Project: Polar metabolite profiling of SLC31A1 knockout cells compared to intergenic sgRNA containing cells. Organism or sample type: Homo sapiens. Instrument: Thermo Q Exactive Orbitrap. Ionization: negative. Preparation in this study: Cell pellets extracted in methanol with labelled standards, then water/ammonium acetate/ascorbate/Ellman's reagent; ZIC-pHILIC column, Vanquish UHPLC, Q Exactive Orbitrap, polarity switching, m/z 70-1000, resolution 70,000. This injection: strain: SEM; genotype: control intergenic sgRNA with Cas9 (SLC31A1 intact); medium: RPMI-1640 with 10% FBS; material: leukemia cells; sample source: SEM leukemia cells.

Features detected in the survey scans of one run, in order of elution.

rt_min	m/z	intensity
10.81	175.025	4.4e5
10.81	187.025	4.4e5
10.81	105.014	1.7e5
10.81	279.981	1.6e5
10.81	436.933	1.5e5
10.81	131.035	1.4e5
10.81	142.944	1.2e5
10.81	316.937	1.1e5
10.83	376.998	7.0e5
10.83	72.993	2.3e5
10.83	398.967	2.2e5
10.83	197.915	1.4e5
10.83	403.033	1.4e5
10.83	198.974	9.5e4
10.85	105.016	5.4e5
10.85	208.993	2.7e5
10.85	376.985	2.2e5
10.85	198.004	1.6e5
10.85	78.959	1.6e5
10.85	146.975	1.3e5
10.85	154.048	1.3e5
10.85	363.183	1.3e5
10.85	443.030	1.2e5
10.87	347.002	7.4e5
10.87	88.988	5.2e5
10.87	131.015	2.3e5
10.87	357.959	1.5e5
10.87	101.004	1.4e5
10.87	333.027	1.3e5
10.87	392.972	1.3e5
10.87	133.054	1.2e5
10.87	552.926	1.2e5
10.87	153.000	1.0e5
10.87	305.000	9.2e4
10.87	253.002	9.1e4
10.87	360.944	8.8e4
10.89	352.982	7.3e5
10.89	246.030	4.5e5
10.89	218.035	4.4e5
10.89	290.020	4.3e5
10.89	430.959	3.0e5
10.89	324.987	1.4e5
10.89	90.752	1.3e5
10.89	248.041	1.3e5
10.89	504.959	1.1e5
10.89	445.042	9.7e4
10.91	275.021	7.2e5
10.91	96.969	6.5e5
10.91	474.948	6.1e5
10.91	364.057	5.4e5
10.91	308.991	1.5e5
10.91	437.037	1.1e5
10.91	479.048	1.0e5
10.91	392.028	9.5e4
10.93	161.046	1.3e6
10.93	349.022	1.3e6
10.93	705.972	5.9e5
10.93	71.014	3.5e5
10.93	348.026	3.4e5
10.93	125.024	3.0e5
10.93	274.025	2.7e5
10.93	727.954	2.5e5
10.93	78.959	2.1e5
10.93	141.019	2.1e5
10.93	90.971	1.2e5
10.93	221.012	9.9e4
10.93	556.974	9.5e4
10.93	189.004	9.4e4
10.93	279.072	8.4e4
10.95	87.009	4.9e5
10.95	72.993	2.4e5
10.95	350.042	1.8e5
10.95	236.988	1.7e5
10.95	395.064	1.4e5
10.95	133.056	1.2e5
10.95	140.983	1.2e5
10.97	708.025	2.7e5
10.97	305.032	1.3e5
10.97	74.994	1.1e5
10.99	259.046	1.2e6
10.99	392.904	1.9e5
10.99	164.989	1.4e5
10.99	143.035	9.1e4
11.01	99.009	6.4e5
11.01	197.977	6.4e5
11.01	545.967	2.6e5
11.01	105.048	2.6e5
11.01	110.025	1.1e5
11.01	212.020	1.1e5
11.01	790.942	8.9e4
11.01	153.031	8.7e4
11.03	426.022	6.9e5
11.03	264.474	3.3e5
11.03	365.017	2.8e5
11.03	516.972	2.6e5
11.03	270.025	1.9e5
11.03	241.035	1.3e5
11.03	139.040	1.1e5
11.03	158.925	1.0e5
11.04	305.051	9.5e5
